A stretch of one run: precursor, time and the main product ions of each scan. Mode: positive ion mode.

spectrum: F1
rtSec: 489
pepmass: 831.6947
masses: [831.696, 184.073, 669.659, 640.601, 764.591, 651.649, 823.667, 668.654, 813.686, 650.649, 649.524, 633.637, 600.608, 829.026, 824.657]
heights: [100, 21, 18, 15, 12, 8, 6, 3, 2, 1, 1, 1, 1, 1, 1]

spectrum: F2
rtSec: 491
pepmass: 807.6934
masses: [807.691, 748.618, 624.624, 748.560, 184.072, 624.568, 748.499, 594.621, 618.615, 185.075]
heights: [100, 22, 7, 4, 4, 3, 1, 1, 1, 1]

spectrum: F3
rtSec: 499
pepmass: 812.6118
masses: [812.614, 794.686, 184.072, 632.633, 264.268, 614.623, 185.076, 650.643, 627.535]
heights: [100, 36, 27, 18, 10, 5, 3, 3, 1]

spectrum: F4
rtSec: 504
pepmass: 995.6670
masses: [995.674, 935.649, 832.547, 913.668, 876.586, 304.023, 837.677]
heights: [100, 90, 11, 6, 4, 4, 4]

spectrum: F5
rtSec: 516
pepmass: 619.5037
masses: [619.509, 279.287, 278.283, 353.212, 563.444, 297.149, 264.269, 601.610, 507.380, 265.274, 589.604, 601.493, 395.260, 299.165, 297.296, 241.085, 243.100, 296.292, 591.474, 266.284, 255.103, 341.212]
heights: [100, 12, 12, 8, 7, 7, 5, 5, 5, 4, 2, 2, 2, 2, 2, 2, 2, 1, 1, 1, 1, 1]

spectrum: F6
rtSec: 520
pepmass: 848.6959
masses: [848.691, 789.574, 184.072, 788.603, 665.592, 646.647, 819.663, 813.484, 845.973, 647.652, 813.658, 789.477, 643.594, 741.355, 837.709, 780.562, 549.492, 665.666, 577.514, 546.346, 846.468, 789.660]
heights: [100, 9, 8, 5, 3, 2, 2, 2, 2, 2, 2, 2, 1, 1, 1, 1, 1, 1, 1, 1, 1, 1]

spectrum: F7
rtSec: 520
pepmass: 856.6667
masses: [184.072, 673.513, 185.075, 797.507, 761.501, 791.553, 838.719, 797.606, 796.627, 839.673, 658.652, 186.077, 773.539, 837.683, 715.642]
heights: [100, 21, 18, 17, 9, 9, 9, 9, 7, 5, 5, 5, 5, 5, 4]

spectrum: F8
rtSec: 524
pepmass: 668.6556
masses: [668.648, 650.643, 311.294, 632.638, 283.261, 282.281, 412.378, 300.291, 318.299, 642.642, 297.276, 440.419, 264.270, 299.161]
heights: [100, 31, 7, 7, 6, 4, 3, 3, 2, 2, 2, 2, 2, 1]

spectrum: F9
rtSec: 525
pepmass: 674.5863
masses: [674.585, 614.179, 642.495, 615.183, 389.307, 616.175, 656.632, 643.513, 326.308, 290.287, 617.188, 184.069]
heights: [100, 15, 7, 6, 6, 5, 5, 2, 2, 2, 1, 1]

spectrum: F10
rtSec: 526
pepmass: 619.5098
masses: [619.509, 297.148, 563.444, 264.268, 265.270, 250.253, 251.254, 601.607, 507.384, 353.209, 237.239, 589.606, 241.084, 282.277, 525.892, 283.281, 238.251, 243.100, 268.262, 562.437, 559.953, 252.270]
heights: [100, 16, 15, 10, 8, 7, 5, 5, 4, 4, 3, 3, 3, 3, 2, 2, 2, 1, 1, 1, 1, 1]

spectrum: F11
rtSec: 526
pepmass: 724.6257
masses: [724.625, 703.563, 707.506, 369.352, 664.450, 335.221, 334.208, 355.186, 626.519, 333.201, 665.487, 619.510, 707.594, 664.574, 619.614, 88.113, 364.259, 184.073, 541.382, 706.514, 608.392, 370.355]
heights: [100, 17, 10, 9, 8, 7, 4, 3, 3, 3, 3, 2, 2, 2, 2, 1, 1, 1, 1, 1, 1, 1]

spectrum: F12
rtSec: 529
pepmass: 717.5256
masses: [717.521, 184.074, 616.173, 699.671, 657.455]
heights: [100, 8, 8, 1, 1]

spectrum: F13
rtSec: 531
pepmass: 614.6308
masses: [264.267, 278.284]
heights: [100, 4]

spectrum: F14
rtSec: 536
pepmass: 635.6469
masses: [635.648, 264.268, 617.639, 265.271, 266.273, 268.299, 269.303, 282.280, 252.269, 267.278, 283.283, 284.289, 253.269, 368.388, 618.433, 287.314, 605.626, 254.274, 367.376, 633.584]
heights: [100, 17, 15, 9, 7, 6, 4, 3, 2, 2, 1, 1, 1, 1, 1, 1, 1, 1, 1, 1]

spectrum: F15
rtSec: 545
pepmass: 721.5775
masses: [721.576, 397.274, 451.219, 580.532, 184.071, 719.240]
heights: [100, 14, 2, 1, 1, 1]

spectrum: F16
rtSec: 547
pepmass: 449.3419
masses: [449.337, 59.061, 432.884, 171.146]
heights: [100, 76, 29, 18]

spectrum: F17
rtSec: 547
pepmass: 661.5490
masses: [661.553, 626.619, 643.648, 293.210, 264.266, 278.282, 279.293, 360.352, 267.284, 293.173, 265.277, 369.354, 631.655, 265.261, 95.085, 383.328, 135.113, 301.144, 659.435]
heights: [100, 7, 6, 5, 4, 3, 2, 2, 2, 1, 1, 1, 1, 1, 1, 1, 1, 1, 1]

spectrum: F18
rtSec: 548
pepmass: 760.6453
masses: [760.644, 184.072, 601.521, 463.378, 573.486, 519.441, 517.423, 743.616, 489.393, 545.458, 465.392, 461.364, 185.075, 487.379, 491.412, 337.273, 521.453, 575.504, 439.380, 467.407]
heights: [100, 89, 20, 14, 12, 10, 8, 7, 7, 7, 7, 6, 5, 4, 4, 4, 3, 3, 3, 3]

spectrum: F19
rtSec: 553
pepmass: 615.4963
masses: [615.497, 557.162, 556.168, 277.215, 597.574, 279.230, 179.142, 135.115, 151.112, 177.125, 163.117, 121.098, 83.090, 161.130, 231.210, 335.329, 277.233]
heights: [100, 22, 6, 5, 3, 3, 3, 2, 2, 1, 1, 1, 1, 1, 1, 1, 1]

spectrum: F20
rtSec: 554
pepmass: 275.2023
masses: [275.200, 154.976, 219.173, 131.960, 177.128, 257.187, 113.949, 256.964, 99.079, 147.083, 55.056, 216.139, 215.055, 229.198, 107.088, 67.062, 71.943]
heights: [100, 32, 18, 16, 15, 14, 12, 11, 9, 8, 7, 6, 6, 5, 5, 4, 2]

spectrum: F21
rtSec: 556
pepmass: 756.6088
masses: [756.607, 696.585, 337.241, 355.252, 184.072, 397.292, 416.309]
heights: [100, 33, 18, 7, 2, 2, 1]

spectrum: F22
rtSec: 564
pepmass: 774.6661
masses: [774.666, 184.072, 88.112, 756.722, 185.076, 756.554, 731.500, 573.491, 689.580, 715.154, 453.394, 264.266]
heights: [100, 12, 7, 3, 1, 1, 1, 1, 1, 1, 1, 1]

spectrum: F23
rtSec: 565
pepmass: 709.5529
masses: [709.554, 341.208, 370.355, 369.354, 295.225, 650.139, 691.350, 296.227, 147.116]
heights: [100, 12, 4, 3, 2, 1, 1, 1, 1]

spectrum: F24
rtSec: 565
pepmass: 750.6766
masses: [750.674, 88.112, 453.396, 477.391, 88.076, 575.504, 451.378, 369.354, 491.412, 561.486]
heights: [100, 27, 2, 1, 1, 1, 1, 1, 1, 1]

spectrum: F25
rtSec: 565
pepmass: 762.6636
masses: [762.666, 575.503, 489.396, 465.394, 184.072, 463.378, 577.519, 603.535, 547.471, 100.111, 519.439, 491.410, 521.457, 745.637, 517.424, 295.224, 702.579, 680.621, 185.077, 467.410, 616.183, 760.206]
heights: [100, 32, 18, 14, 12, 6, 5, 4, 4, 4, 4, 4, 4, 3, 3, 2, 2, 1, 1, 1, 1, 1]

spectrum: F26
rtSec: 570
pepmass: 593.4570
masses: [593.455, 161.133, 533.558, 591.616, 561.559, 533.537, 385.273, 135.121, 533.127, 281.244, 576.576, 337.271, 81.070, 109.104]
heights: [100, 7, 4, 3, 3, 3, 2, 2, 2, 2, 1, 1, 1, 1]

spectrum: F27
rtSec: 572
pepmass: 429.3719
masses: [429.371, 165.089, 163.111, 205.123, 191.105, 261.186, 411.357, 275.199, 369.216, 177.092, 401.336, 71.087, 95.085, 219.137, 149.094, 173.131, 57.076, 310.279, 173.081, 303.229, 289.213, 247.169]
heights: [100, 23, 7, 4, 4, 4, 3, 3, 3, 3, 2, 2, 2, 2, 2, 1, 1, 1, 1, 1, 1, 1]

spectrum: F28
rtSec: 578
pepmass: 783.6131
masses: [184.072, 185.076, 724.488, 600.502, 723.503, 725.558]
heights: [100, 11, 8, 7, 5, 4]

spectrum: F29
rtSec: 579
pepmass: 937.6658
masses: [937.669, 921.696, 626.521, 602.520, 625.518, 601.521, 920.758, 877.629, 624.507, 628.538, 627.526, 821.660, 920.728, 88.113, 623.505, 599.507, 600.506, 902.724, 597.497, 619.476, 548.466, 640.505]
heights: [100, 14, 6, 6, 4, 3, 3, 2, 2, 1, 1, 1, 1, 1, 1, 1, 1, 1, 1, 1, 1, 1]

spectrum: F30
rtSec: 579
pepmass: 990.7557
masses: [990.753, 645.486, 669.485, 671.497, 930.656, 973.731, 955.722, 269.231, 385.276, 201.166, 930.520, 895.511, 161.131, 285.224, 955.612, 822.676, 203.179, 359.268, 175.146, 671.530, 643.479, 187.149]
heights: [100, 14, 7, 5, 5, 3, 3, 2, 2, 1, 1, 1, 1, 1, 1, 1, 1, 1, 1, 1, 1, 1]

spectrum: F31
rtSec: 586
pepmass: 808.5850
masses: [808.581, 184.071, 749.506, 625.515, 603.527, 749.558, 791.552, 146.980, 625.575, 261.219]
heights: [100, 11, 7, 5, 2, 1, 1, 1, 1, 1]

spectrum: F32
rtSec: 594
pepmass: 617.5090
masses: [617.514, 558.165, 499.158, 561.426, 261.218, 559.169, 599.504, 543.483, 599.585, 557.164, 544.158, 525.461, 135.116, 585.562, 498.142, 339.288, 337.274, 335.259, 602.165, 287.233, 494.409, 263.241]
heights: [100, 26, 4, 4, 4, 3, 3, 3, 3, 3, 3, 3, 2, 2, 2, 2, 2, 2, 1, 1, 1, 1]

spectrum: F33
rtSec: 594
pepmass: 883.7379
masses: [586.491, 866.732, 588.506, 598.491, 585.486, 601.519, 521.458, 519.442, 600.506, 587.503, 597.486, 599.502, 573.491, 545.454, 547.474, 575.501, 602.521, 584.477, 823.677, 848.716, 603.497, 825.688]
heights: [100, 88, 58, 56, 51, 49, 44, 36, 35, 33, 29, 23, 18, 13, 12, 12, 11, 10, 9, 9, 6, 6]

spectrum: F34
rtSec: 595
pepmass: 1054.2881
masses: [1054.301, 355.069, 281.053, 429.087, 1037.278, 503.106, 221.082, 369.121, 341.016, 184.071, 965.706, 415.039, 950.728, 400.984, 147.067, 577.137, 239.093, 373.082]
heights: [100, 20, 10, 9, 9, 6, 5, 2, 2, 2, 2, 2, 1, 1, 1, 1, 1, 1]

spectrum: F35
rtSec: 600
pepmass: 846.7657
masses: [549.482, 829.720, 603.527, 551.494, 547.467, 601.512, 548.476, 550.492, 573.479, 546.460, 575.495, 602.522, 600.508, 572.475, 605.542, 574.491, 577.512, 604.537, 576.506, 545.456, 811.711, 599.504]
heights: [100, 90, 85, 80, 79, 75, 66, 58, 56, 55, 45, 45, 40, 36, 28, 27, 20, 19, 18, 18, 17, 9]

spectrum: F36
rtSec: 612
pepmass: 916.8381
masses: [916.845, 605.551, 612.608, 264.268, 575.497, 577.513, 88.113, 603.534, 899.770, 898.859, 601.517, 623.491, 599.497, 262.252, 597.485, 615.498, 549.479, 636.623, 913.866, 390.372, 856.752, 337.271]
heights: [100, 13, 12, 8, 3, 3, 3, 3, 2, 2, 2, 1, 1, 1, 1, 1, 1, 1, 1, 1, 1, 1]

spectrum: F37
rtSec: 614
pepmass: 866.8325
masses: [866.833, 586.592, 264.268, 855.745, 236.237, 599.506, 262.252, 577.516, 364.357, 612.609, 584.578, 573.486, 586.481, 583.467]
heights: [100, 16, 12, 5, 3, 2, 2, 1, 1, 1, 1, 1, 1, 1]

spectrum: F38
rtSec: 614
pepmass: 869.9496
masses: [575.505, 589.602, 573.483, 588.599, 264.267, 265.273, 866.719, 597.484, 599.500, 571.466, 549.489, 627.526, 853.719, 564.513, 563.503, 587.606, 586.583, 601.515, 287.234, 603.540, 577.516, 835.711]
heights: [100, 94, 79, 70, 54, 52, 52, 50, 49, 48, 35, 34, 29, 27, 27, 26, 26, 25, 24, 21, 21, 17]

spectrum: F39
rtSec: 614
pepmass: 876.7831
masses: [876.784, 578.514, 577.509, 859.756, 579.517, 602.512, 603.517, 576.501, 601.511, 575.497, 580.531, 600.507, 604.529, 581.531, 605.536, 841.744, 599.502, 621.483, 574.488, 597.478, 858.751, 264.239]
heights: [100, 15, 14, 13, 12, 12, 10, 8, 7, 5, 4, 3, 3, 2, 2, 1, 1, 1, 1, 1, 1, 1]

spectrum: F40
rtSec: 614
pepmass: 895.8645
masses: [551.503, 623.506, 575.504, 879.745, 577.521, 597.488, 877.722, 578.508, 892.805, 878.742, 265.269, 599.510, 876.720, 600.498, 264.268, 602.507, 549.492, 615.628, 877.751, 579.512, 892.921, 311.237]
heights: [100, 64, 61, 60, 50, 36, 21, 20, 19, 18, 16, 16, 16, 16, 16, 16, 15, 14, 14, 13, 13, 12]

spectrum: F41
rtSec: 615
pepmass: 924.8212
masses: [627.535, 907.774, 625.518, 578.523, 579.527, 577.515, 599.505, 601.520, 576.508, 603.529, 651.529, 624.508, 602.524, 650.523, 604.539, 605.542, 626.523, 575.505, 629.549, 889.763, 623.502, 339.290]
heights: [100, 87, 58, 53, 46, 43, 39, 35, 30, 27, 25, 18, 17, 16, 14, 13, 11, 10, 10, 8, 8, 5]

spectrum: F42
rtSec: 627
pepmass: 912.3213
masses: [912.315, 591.534, 894.862, 603.534, 609.865, 608.860, 601.518, 599.504, 607.853, 625.518, 610.872, 613.518, 895.774, 611.878, 627.534, 615.533, 577.519, 614.622, 589.517, 287.235, 612.885, 264.268]
heights: [100, 62, 50, 35, 28, 27, 25, 22, 22, 18, 18, 17, 16, 13, 11, 10, 8, 8, 7, 7, 6, 6]

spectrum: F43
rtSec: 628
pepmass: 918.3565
masses: [613.891, 918.353, 614.896, 612.886]
heights: [100, 91, 13, 13]

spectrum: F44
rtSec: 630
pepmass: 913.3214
masses: [905.754, 913.319, 592.536, 591.531, 608.860, 610.871, 609.864, 895.860, 896.782, 623.502, 611.874, 625.514, 614.520, 626.521, 603.534, 616.538, 612.881, 599.501, 601.521, 627.524, 287.237, 600.505]
heights: [100, 71, 29, 19, 18, 18, 17, 17, 14, 13, 11, 10, 10, 8, 7, 7, 6, 6, 5, 4, 4, 4]

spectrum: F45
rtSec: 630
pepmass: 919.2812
masses: [614.894, 613.891, 919.280, 615.898, 612.883, 901.883]
heights: [100, 50, 21, 8, 4, 3]

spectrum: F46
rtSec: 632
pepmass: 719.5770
masses: [719.574, 695.570, 327.230, 351.230, 678.162, 184.072, 660.134, 161.129, 369.352, 659.229, 659.494]
heights: [100, 26, 12, 6, 3, 3, 2, 2, 2, 1, 1]

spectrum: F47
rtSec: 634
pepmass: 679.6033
masses: [679.595, 311.254, 369.348, 619.185, 382.357, 381.349, 341.280, 310.260, 617.182, 147.116, 673.595, 175.147, 135.115, 323.270, 677.369]
heights: [100, 26, 5, 4, 3, 3, 3, 2, 2, 1, 1, 1, 1, 1, 1]

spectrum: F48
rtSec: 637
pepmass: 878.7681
masses: [579.525, 578.522, 605.541, 604.538, 577.516, 603.534, 576.506, 581.540, 580.536, 861.782, 575.502]
heights: [100, 91, 76, 64, 46, 21, 14, 12, 12, 6, 5]

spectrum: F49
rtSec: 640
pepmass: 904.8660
masses: [605.543, 604.539, 603.530, 607.559, 602.523, 606.555, 887.799, 601.519, 631.561, 575.504, 630.554, 579.527, 578.523]
heights: [100, 82, 69, 45, 41, 34, 15, 11, 11, 7, 5, 3, 3]

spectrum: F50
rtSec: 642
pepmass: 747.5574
masses: [747.560, 369.350, 319.193, 379.215, 337.205, 147.115, 161.131, 243.211, 184.072, 135.116, 175.147, 259.241, 257.228, 287.273]
heights: [100, 29, 24, 11, 7, 2, 2, 2, 1, 1, 1, 1, 1, 1]

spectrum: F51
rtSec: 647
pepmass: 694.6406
masses: [370.354, 371.358, 694.640, 369.351, 579.534, 161.131, 147.115]
heights: [100, 60, 55, 44, 34, 3, 3]

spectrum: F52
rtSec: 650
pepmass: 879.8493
masses: [606.553, 578.522, 580.537, 577.518, 605.550, 579.533]
heights: [100, 97, 88, 50, 45, 39]

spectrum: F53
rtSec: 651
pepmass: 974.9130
masses: [974.905, 873.779, 88.112, 883.767, 872.770, 871.776, 971.792, 603.530, 577.537, 88.076]
heights: [100, 49, 21, 20, 11, 3, 3, 2, 2, 2]

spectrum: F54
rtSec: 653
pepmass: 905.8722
masses: [606.554, 604.538, 605.550, 603.535, 608.569, 632.569, 607.565, 578.522, 631.566, 576.507, 888.813, 577.518, 575.503]
heights: [100, 80, 53, 41, 17, 14, 9, 9, 6, 6, 5, 5, 3]

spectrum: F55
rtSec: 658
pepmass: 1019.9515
masses: [1019.952, 369.350, 737.696, 651.612]
heights: [100, 45, 4, 1]

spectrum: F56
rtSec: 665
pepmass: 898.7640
masses: [601.518, 599.503, 881.759, 610.576, 611.581, 603.539, 609.570, 577.511, 838.572, 580.541, 625.517, 575.507, 582.542, 339.286, 608.568, 184.073, 583.543, 581.552, 782.563, 581.533, 600.513, 895.906]
heights: [100, 98, 62, 57, 31, 30, 26, 25, 17, 16, 15, 15, 14, 12, 11, 11, 10, 10, 9, 7, 6, 6]

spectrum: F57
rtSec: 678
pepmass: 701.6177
masses: [701.623, 333.203, 603.524, 563.441, 660.636, 184.072, 333.275, 581.541, 699.367, 135.114, 161.131]
heights: [100, 19, 4, 4, 4, 2, 2, 1, 1, 1, 1]

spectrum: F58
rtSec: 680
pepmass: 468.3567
masses: [468.357, 425.338, 202.059, 188.043, 189.052, 257.115, 451.362, 453.333, 159.043, 244.104, 408.213, 327.193, 165.091, 355.218, 271.130, 184.073, 283.174, 408.884]
heights: [100, 18, 18, 6, 3, 3, 2, 2, 2, 1, 1, 1, 1, 1, 1, 1, 1, 1]

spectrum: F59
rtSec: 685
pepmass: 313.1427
masses: [149.022, 91.055, 205.087, 253.139, 231.061, 271.223, 313.143, 239.062, 121.033, 226.987, 210.928, 147.117, 105.029, 57.074]
heights: [100, 78, 19, 13, 8, 8, 7, 6, 5, 5, 4, 4, 3, 3]

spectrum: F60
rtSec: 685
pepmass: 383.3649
masses: [383.366, 301.140, 161.132, 147.115, 247.236, 301.292, 175.148, 313.284, 163.145, 287.273, 203.176, 257.224, 229.194, 243.210, 301.209, 322.993, 93.071, 149.131, 119.084, 81.071, 121.103, 133.098]
heights: [100, 77, 10, 8, 7, 6, 5, 4, 4, 4, 4, 4, 4, 3, 3, 3, 3, 3, 3, 3, 3, 3]

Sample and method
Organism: Homo sapiens
Preparation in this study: Serum lipid extraction.
Method: LC-QTOF positive mode
Material: serum
Clinical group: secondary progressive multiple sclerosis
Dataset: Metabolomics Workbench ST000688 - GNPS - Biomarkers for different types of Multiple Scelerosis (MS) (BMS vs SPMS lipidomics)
